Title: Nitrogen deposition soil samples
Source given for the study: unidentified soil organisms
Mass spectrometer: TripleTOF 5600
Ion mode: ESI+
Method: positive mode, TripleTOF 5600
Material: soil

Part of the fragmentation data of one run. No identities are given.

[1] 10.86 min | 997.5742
335.1256:39, 364.3516:8, 381.3859:17, 645.6284:100, 663.6371:9
685.4146:6, 945.9056:5, 963.8452:3, 963.8875:12, 997.5881:5

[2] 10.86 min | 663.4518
327.0765:8, 383.1385:20, 439.1994:41, 495.2614:100, 496.2689:3
551.3236:91, 552.3291:2, 607.3845:82, 608.3855:2, 663.4450:61

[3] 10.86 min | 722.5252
60.0830:5, 383.1394:2, 439.1997:8, 495.2642:33, 551.3238:28
607.3904:56, 663.4523:88, 685.4301:28, 722.5247:100

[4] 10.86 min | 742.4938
80.0514:100, 439.2032:7, 495.2659:28, 551.3284:30, 607.3868:33
663.4532:66, 742.4940:68

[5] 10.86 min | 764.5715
80.0517:7, 102.0935:2, 102.1297:100, 383.1348:3, 439.1959:6
439.2132:6, 495.2400:3, 495.2679:29, 496.2717:2, 551.3265:16
551.3531:4, 575.4901:2, 607.3847:15, 607.4190:4, 663.4503:19
764.5685:30

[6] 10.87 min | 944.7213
495.2680:9, 495.2927:2, 496.2699:2, 551.3244:20, 607.3878:37
608.4000:2, 663.4507:84, 663.4868:11, 664.4684:2, 685.4337:100
726.6279:2

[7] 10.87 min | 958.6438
89.0602:2, 145.1248:3, 177.1110:5, 251.1873:33, 279.1816:35
296.2084:100, 495.2709:12, 551.3278:21, 551.3727:9, 607.4006:15
663.4551:75, 680.4725:3

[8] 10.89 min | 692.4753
86.0970:4, 184.0731:100, 439.1947:3, 495.2571:27, 495.2811:7
551.3111:11, 551.3297:20, 551.3525:4, 551.4810:14, 607.3817:60
663.4151:12, 663.4470:51, 663.4981:8

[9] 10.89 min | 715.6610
105.0700:10, 384.3273:10, 385.3293:27, 386.3259:10, 401.3592:14
402.3534:17, 403.3637:14, 414.3750:28, 415.3763:33, 416.3676:15
416.3917:13, 431.4083:11, 433.3994:18, 679.5990:11, 695.6352:10
697.6492:100, 698.6570:14, 715.6686:68

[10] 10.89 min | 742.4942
80.0513:100, 439.2027:7, 495.2676:29, 551.3287:27, 607.3896:38
663.4523:75, 724.5749:3, 742.4926:76

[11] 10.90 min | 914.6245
207.1604:5, 235.1528:18, 252.1819:18, 551.3260:9, 551.3610:3
607.3525:2, 607.3925:19, 663.4001:7, 663.4495:100, 664.4478:2
680.4805:11, 735.6254:17, 735.6472:12

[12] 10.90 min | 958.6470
145.1230:3, 251.1846:37, 279.1808:31, 296.2065:100, 495.2559:8
495.2841:6, 551.3046:11, 551.3411:17, 607.3636:6, 607.3919:22
607.4210:4, 663.4351:16, 663.4552:41, 663.5054:9

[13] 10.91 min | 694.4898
100.1121:3, 184.0761:4, 381.3785:7, 382.3844:15, 383.1454:4
395.4034:4, 411.4271:7, 412.4289:15, 439.1963:8, 495.2615:33
551.3268:33, 607.3807:26, 607.4028:9, 663.4490:46, 665.4594:12
676.5992:6, 676.6767:100, 694.4913:21

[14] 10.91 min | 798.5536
91.0557:4, 121.0910:3, 136.0637:2, 136.0780:3, 136.1129:100
495.2575:8, 551.3236:18, 607.3903:18, 663.4443:22, 663.4664:8
740.5709:2

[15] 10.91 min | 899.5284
116.9679:7, 136.1116:3, 195.0343:30, 236.1663:20, 237.0828:100
237.1747:7, 335.1223:2, 495.2646:3, 685.4532:5, 899.5201:20

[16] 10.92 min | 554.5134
80.0497:13, 82.0692:4, 85.1017:5, 95.0899:10, 109.1036:7
117.0714:4, 238.2522:4, 250.2468:5, 250.2569:16, 252.2694:6
264.2655:47, 266.2743:16, 278.2825:80, 506.4835:26, 518.4886:79
536.4766:16, 536.4983:100, 554.5057:19

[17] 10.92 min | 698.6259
107.0845:3, 177.1208:6, 177.1292:4, 264.2717:11, 282.2792:10
662.6252:73, 680.5549:4, 680.5850:32, 680.5981:5, 680.6331:59
698.6226:100

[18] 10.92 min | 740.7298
277.2852:4, 364.3562:8, 364.3708:2, 381.3804:10, 645.6219:100
645.6708:14, 663.6368:52, 681.6448:94, 681.6841:6, 682.6401:6
695.6606:6, 695.6906:14, 704.5192:6, 722.5573:8, 722.5897:5

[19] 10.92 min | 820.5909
157.1348:4, 158.0949:24, 158.1159:5, 158.1552:100, 386.3399:9
495.2678:21, 607.3947:22, 645.6288:12, 663.4580:52, 667.5808:3
667.6046:6, 667.6155:15, 686.4210:31, 686.4650:20, 735.6233:26
740.5427:13, 740.6074:11, 820.5916:32

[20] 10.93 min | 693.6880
100.1130:5, 364.3620:4, 381.3833:24, 394.4047:6, 411.4293:20
423.3572:10, 551.2914:3, 552.3273:4, 675.6741:100, 693.6801:53

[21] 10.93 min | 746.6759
355.3103:5, 367.3002:3, 384.3288:37, 387.3569:2, 401.3538:34
665.5988:100, 669.6253:3, 683.6047:27, 693.6477:4, 701.5762:6
701.6157:48, 701.6798:2, 702.6407:3, 735.6253:12, 746.6852:3

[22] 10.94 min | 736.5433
74.0979:45, 105.0700:5, 276.2680:2, 384.3219:5, 384.3403:2
386.3532:5, 414.3488:4, 414.3667:15, 414.3878:12, 439.1978:1
495.2650:3, 574.5082:7, 607.3801:6, 659.5278:3, 663.4402:8
736.5356:100

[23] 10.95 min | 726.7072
100.1128:3, 364.3486:6, 364.3643:6, 381.3635:7, 381.3887:31
588.4995:13, 645.5791:8, 645.6261:100, 649.6205:3, 663.6345:30
667.6338:6, 681.6415:97, 685.4352:48, 708.5722:5

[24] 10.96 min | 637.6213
100.1114:8, 124.0114:5, 334.2420:23, 338.3450:17, 352.2522:21
355.3701:31, 364.3640:7, 381.3706:7, 381.3839:26, 602.4610:9
602.4980:31, 602.5319:7, 619.6057:100, 619.6363:44, 620.4290:2
620.4903:20, 620.5187:7, 637.6161:38

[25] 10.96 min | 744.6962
80.0521:7, 355.3045:4, 384.3257:18, 386.3233:5, 386.3431:25
401.3509:22, 403.3611:9, 414.3639:3, 609.3771:4, 664.4589:4
667.5626:5, 667.6125:100, 681.6347:9, 685.6072:24, 685.6356:21
699.6375:7, 726.5894:14, 744.6948:15

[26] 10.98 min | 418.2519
46.0682:32, 55.0585:11, 80.0478:5, 83.0513:6, 91.0539:3
101.0599:23, 105.0700:5, 105.0748:11, 111.0474:43, 129.0555:40
183.1001:15, 191.1044:9, 201.1140:100, 329.1570:3, 383.1919:12
383.2140:6, 401.2124:58, 401.2286:12

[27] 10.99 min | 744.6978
105.0692:4, 384.3208:17, 386.3347:23, 386.3548:11, 401.3537:16
403.3597:17, 403.3844:3, 663.6003:3, 665.4453:5, 667.6126:100
667.6625:5, 685.6201:54, 726.5939:8

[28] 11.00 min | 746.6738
285.2444:23, 311.2585:2, 339.2894:23, 355.2977:4, 367.2949:2
384.3258:41, 401.3523:33, 549.4860:40, 567.4953:3, 665.5959:100
666.6072:4, 669.6246:4, 683.6014:21, 693.6320:2, 701.6194:47
746.6682:9

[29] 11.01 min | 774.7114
74.0990:21, 312.2702:11, 314.2768:16, 339.2997:10, 340.2892:15
341.2996:12, 384.3261:23, 401.3571:19, 563.6086:34, 575.5072:10
577.5178:52, 595.5104:19, 665.5718:15, 665.5968:41, 701.6104:41
707.5466:13, 707.5969:100, 715.6492:15

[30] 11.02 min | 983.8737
285.2386:2, 355.3006:3, 384.3251:23, 401.3488:24, 549.4831:6
665.5963:87, 683.6005:19, 947.8441:8, 947.8856:3, 965.8503:19
966.8890:2, 983.8729:100

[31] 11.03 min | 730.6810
105.0698:4, 384.3270:28, 386.3391:35, 401.3526:26, 403.3729:15
414.3710:20, 431.4000:10, 589.5328:3, 667.5653:3, 667.6110:100
685.6167:43, 694.6361:4, 695.6417:63, 712.6424:3, 713.6453:17
713.6805:8, 723.5969:98, 730.6841:9

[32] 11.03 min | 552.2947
75.0483:12, 107.0495:54, 119.0500:14, 121.0681:19, 133.0655:53
145.0660:48, 147.0791:36, 159.0813:16, 163.0743:100, 177.0875:22
189.0935:17, 193.0864:20, 207.1076:11, 219.0994:16, 280.2577:22
295.1322:12, 325.1442:36, 534.5267:13

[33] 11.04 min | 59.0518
41.0400:2, 42.0146:29, 43.0206:100, 53.0028:8

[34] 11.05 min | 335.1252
101.1195:100

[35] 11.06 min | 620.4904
83.0895:2, 124.0089:7, 252.2713:3, 268.2694:8, 281.0571:9
326.9645:4, 334.2414:84, 352.2499:65, 373.1897:4, 375.3525:3
584.4668:26, 602.4681:92, 602.5403:5, 620.4849:100

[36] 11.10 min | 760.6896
184.0712:2, 355.2997:3, 367.3009:2, 384.3242:36, 401.3520:27
563.5063:2, 665.5963:100, 666.5918:3, 683.6080:26, 701.6155:54
707.6031:16, 760.6869:16

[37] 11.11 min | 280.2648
46.0683:9, 66.0480:4, 67.0563:11, 69.0698:4, 79.0546:4
81.0690:44, 91.0581:21, 95.0868:17, 109.0985:5, 121.0366:5
122.0316:5, 147.1110:16, 149.0218:100, 150.0248:92

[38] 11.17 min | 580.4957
46.0700:5, 109.1024:5, 259.2419:5, 264.2697:9, 276.2698:46
278.2850:40, 290.2856:11, 294.2780:9, 326.2727:7, 338.2711:7
498.5087:16, 514.5041:13, 526.4985:15, 532.4581:5, 532.4930:7
544.5060:46, 562.5185:100, 580.4896:10

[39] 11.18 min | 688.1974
164.0977:17, 282.0472:23, 343.0207:77, 344.0160:41, 345.0105:33
356.0718:30, 357.0660:20, 358.0649:41, 359.0717:20, 388.3602:21
431.0869:100, 432.0764:56, 432.1119:19, 433.0804:40, 433.0960:23
670.6016:31, 670.6201:31, 679.5621:35

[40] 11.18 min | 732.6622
184.0701:13, 384.3233:20, 387.3371:9, 401.3528:39, 404.3724:14
404.4051:9, 535.4925:24, 577.5160:11, 651.5715:15, 665.5928:100
669.6153:91, 683.6104:36, 687.6321:18, 697.6353:12, 701.6036:26
701.6238:9, 701.6516:9, 732.6608:15

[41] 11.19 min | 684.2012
73.0488:9, 147.0655:10, 207.0329:7, 221.0850:25, 266.9996:11
281.0504:14, 295.1009:5, 324.9861:4, 341.0194:79, 355.0706:42
385.3361:2, 400.9880:9, 415.0397:2, 429.0883:86, 474.9946:3
489.0675:2, 666.6054:4, 684.1992:100

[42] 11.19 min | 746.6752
355.3013:3, 384.3264:33, 386.3370:2, 387.3522:2, 401.3524:33
665.5958:100, 669.6293:3, 683.5997:25, 693.6229:2, 701.6190:46
746.6676:8

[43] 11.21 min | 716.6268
358.3099:39, 358.3290:26, 375.3309:27, 384.3271:76, 386.3448:27
387.3486:14, 401.3495:31, 554.5380:41, 639.5775:100, 639.6051:19
657.5883:43, 663.5719:71, 667.6197:55, 681.5839:12, 681.6043:44
698.6369:28, 699.5751:36, 699.6179:30

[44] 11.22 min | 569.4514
81.0690:2, 278.2906:30, 551.5152:29, 569.4560:100

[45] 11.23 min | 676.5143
119.0357:4, 136.0627:45, 341.2837:2, 360.3160:9, 376.3437:4
385.3282:6, 402.3527:3, 641.5915:27, 659.4261:3, 659.6165:4
676.5162:100

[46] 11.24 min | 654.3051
91.0572:4, 105.0718:6, 107.0520:4, 133.0656:15, 145.0661:10
147.0707:4, 159.0837:4, 163.0766:13, 165.0758:3, 173.0614:2
175.0759:2, 177.0869:2, 189.0930:6, 251.1046:9, 269.1168:2
281.0518:4, 332.1414:3, 654.3069:100

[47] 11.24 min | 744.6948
278.2798:3, 355.3061:4, 367.3043:3, 384.3249:43, 386.3401:26
401.3528:22, 403.3666:13, 663.5919:3, 665.5995:8, 667.6096:100
685.6241:46, 699.5955:4, 744.6967:17

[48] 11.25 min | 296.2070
45.0366:42, 57.0726:16, 73.0314:100, 73.0631:12, 83.0899:5
87.0471:6, 89.0618:70, 93.0732:7, 101.0963:25, 102.1297:13
103.0762:5, 133.0858:28, 145.1213:17, 151.0992:9, 177.1160:4
195.1251:17, 207.1575:9, 251.1874:77

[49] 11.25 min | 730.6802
105.0715:3, 384.3284:28, 385.3344:4, 386.3416:35, 401.3524:28
403.3684:15, 412.3585:5, 414.3714:7, 665.5371:4, 667.6093:100
685.6212:36, 694.6293:9, 695.6301:19, 695.6752:5, 713.6342:3
723.5998:80, 723.6467:8, 730.6846:3

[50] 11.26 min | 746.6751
355.2950:3, 367.3029:2, 384.3252:36, 386.3370:4, 401.3512:34
663.4921:3, 665.5950:100, 666.6065:2, 669.6200:3, 683.6064:20
701.6149:46

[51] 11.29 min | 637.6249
100.1143:15, 117.1377:2, 334.2453:20, 338.3396:11, 352.2528:34
355.3679:42, 381.3863:25, 584.4739:5, 602.4836:19, 619.5995:100
619.6303:34, 620.4896:96

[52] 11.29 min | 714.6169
105.0712:7, 384.3239:12, 386.3359:14, 386.3492:26, 401.3461:7
403.3747:15, 414.3798:31, 415.3748:34, 432.3998:7, 552.5291:12
552.5657:12, 669.6461:8, 678.6136:26, 696.6401:100, 697.6629:13
709.6103:12, 709.6392:13, 714.6134:23

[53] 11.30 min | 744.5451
355.3065:2, 381.3853:8, 384.3207:20, 386.3373:28, 401.3524:29
403.3725:17, 603.5220:21, 603.5474:6, 645.6199:9, 663.5756:4
664.4436:3, 667.6063:100, 667.6753:4, 685.6175:58, 699.6024:7
740.6005:8, 744.5424:4

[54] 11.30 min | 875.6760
195.0338:23, 355.3145:4, 364.3589:12, 381.3830:12, 384.3263:10
386.3346:15, 386.3522:16, 645.6288:72, 645.6675:10, 663.6241:43
663.6672:25, 667.6271:5, 681.6053:11, 681.6492:100, 696.6243:5
791.4911:9, 875.6798:21

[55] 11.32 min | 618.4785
81.0729:8, 124.0094:7, 209.1137:17, 269.2476:15, 283.2593:5
291.2439:20, 334.2399:16, 352.2538:28, 401.2157:12, 521.5069:41
560.5005:35, 573.3944:36, 600.4526:7, 600.4742:44, 600.5080:7
600.5322:37, 601.3320:51, 618.4810:100

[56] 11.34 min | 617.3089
89.0616:3, 237.0797:1, 617.3102:100

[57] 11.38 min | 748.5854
184.0744:5, 384.3301:5, 385.3312:30, 386.3192:8, 386.3411:10
401.3516:9, 402.3529:17, 403.3609:8, 551.4892:8, 551.5193:7
646.6287:11, 666.5715:8, 666.6097:21, 667.5989:100, 684.6063:6
685.5894:26, 703.6239:80, 748.5916:23

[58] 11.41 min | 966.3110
267.0005:35, 281.0526:39, 341.0143:38, 355.0731:75, 371.0984:43
429.0879:100, 445.1162:74, 503.0872:15, 503.1189:15, 646.6332:15
647.6290:9, 881.4023:10, 889.2449:61, 948.9213:16, 966.3041:66

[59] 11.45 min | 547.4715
71.0818:9, 89.0606:20, 165.0900:70, 353.1328:20, 530.3654:100

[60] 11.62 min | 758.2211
73.0487:3, 147.0662:8, 207.0319:6, 221.0859:13, 266.9994:3
281.0513:55, 295.0999:2, 299.0589:2, 324.9889:3, 326.9680:5
341.0182:29, 355.0705:18, 400.9899:2, 415.0357:14, 429.0915:19
503.1076:24, 695.6281:2, 758.2214:100

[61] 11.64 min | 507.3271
116.9649:2, 134.9772:4, 195.0339:7, 220.1680:16, 304.2585:2
507.3264:100

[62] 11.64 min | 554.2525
80.0515:43, 105.0695:8, 107.0499:8, 123.1185:7, 133.0656:5
134.0704:7, 163.0789:9, 164.0716:12, 195.0306:4, 223.1305:7
242.2580:5, 270.2759:5, 284.3029:12, 312.3270:5, 371.0950:10
536.5095:21, 536.5445:100, 536.5693:25

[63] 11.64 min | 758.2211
73.0480:3, 147.0669:10, 207.0350:6, 221.0851:11, 267.0012:5
281.0518:53, 299.0653:2, 326.9654:5, 341.0181:26, 355.0667:12
383.4037:1, 400.9925:3, 415.0324:19, 429.0897:21, 460.9628:1
503.1044:22, 695.6499:2, 758.2200:100

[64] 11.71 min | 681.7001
100.1130:5, 364.3562:11, 381.3835:41, 645.6249:100, 646.6344:3
663.6362:28

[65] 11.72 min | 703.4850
105.0706:4, 356.3091:4, 384.3256:15, 385.3303:38, 386.3374:34
387.3459:26, 401.3521:13, 402.3567:28, 403.3648:18, 404.3692:10
640.5848:5, 665.6140:4, 666.6033:4, 667.6052:96, 668.6164:100
685.6167:18, 686.6277:44, 703.4856:8

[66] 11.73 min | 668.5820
105.0699:13, 282.2971:7, 291.2267:14, 309.2584:7, 337.2792:31
379.3122:8, 384.3381:25, 385.3453:17, 386.3326:17, 386.3455:25
387.3353:25, 387.3546:100, 401.3552:25, 402.3618:85, 649.6627:32
650.6495:11, 650.6711:11

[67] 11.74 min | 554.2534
80.0505:47, 108.0534:5, 133.0655:9, 147.0742:13, 163.0725:12
266.9981:5, 282.3172:10, 284.2988:3, 294.3153:5, 298.2990:8
312.3348:5, 355.0757:9, 536.5447:100

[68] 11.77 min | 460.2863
60.0826:8, 94.0693:9, 119.0865:2, 213.1028:12, 255.1525:27
297.1977:79, 339.2363:65, 339.2643:8, 381.2696:9, 381.2914:100
460.2909:25

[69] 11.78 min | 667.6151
100.1137:7, 105.0685:5, 145.1058:5, 187.1521:6, 381.3831:7
383.3925:12, 384.3283:35, 384.4042:9, 385.4131:8, 386.3422:50
401.3658:12, 403.3726:22, 622.6396:10, 649.6461:100, 663.5668:42
663.5834:6, 663.5965:30, 667.6237:78

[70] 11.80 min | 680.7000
71.0914:2, 100.1131:8, 117.1375:4, 355.3579:20, 355.3847:7
364.3453:20, 381.3811:44, 383.3980:31, 495.2696:12, 509.4969:8
621.6334:87, 645.6217:100, 645.6709:5, 662.6167:5, 663.4649:19
663.6242:30, 663.6635:19, 663.6897:12

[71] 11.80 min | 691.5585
164.0941:100, 165.0997:21, 689.5750:48, 689.6211:37

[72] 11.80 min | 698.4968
73.0464:2, 80.0501:3, 85.1034:7, 119.0870:8, 221.0847:26
252.1778:9, 299.2533:2, 323.1414:8, 386.3383:25, 416.3713:9
425.3246:3, 509.4919:100, 618.5428:23, 618.5645:20, 619.5030:11
630.5200:11, 667.6345:11, 680.6226:41

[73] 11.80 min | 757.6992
73.0491:9, 147.0661:18, 207.0313:11, 221.0830:25, 281.0485:100
326.9657:10, 341.0099:22, 341.0242:32, 355.0638:20, 355.0792:20
415.0217:13, 415.0434:36, 429.0906:35, 429.1087:16, 503.1107:72
640.5934:17, 662.6131:17, 757.7006:47

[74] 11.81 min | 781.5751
339.2926:7, 386.3553:7, 511.3193:4, 646.6128:29, 646.6359:5
664.6001:5, 664.6383:7, 681.6526:7, 682.6357:12, 682.6647:7
723.5811:49, 723.6142:74, 781.5828:100
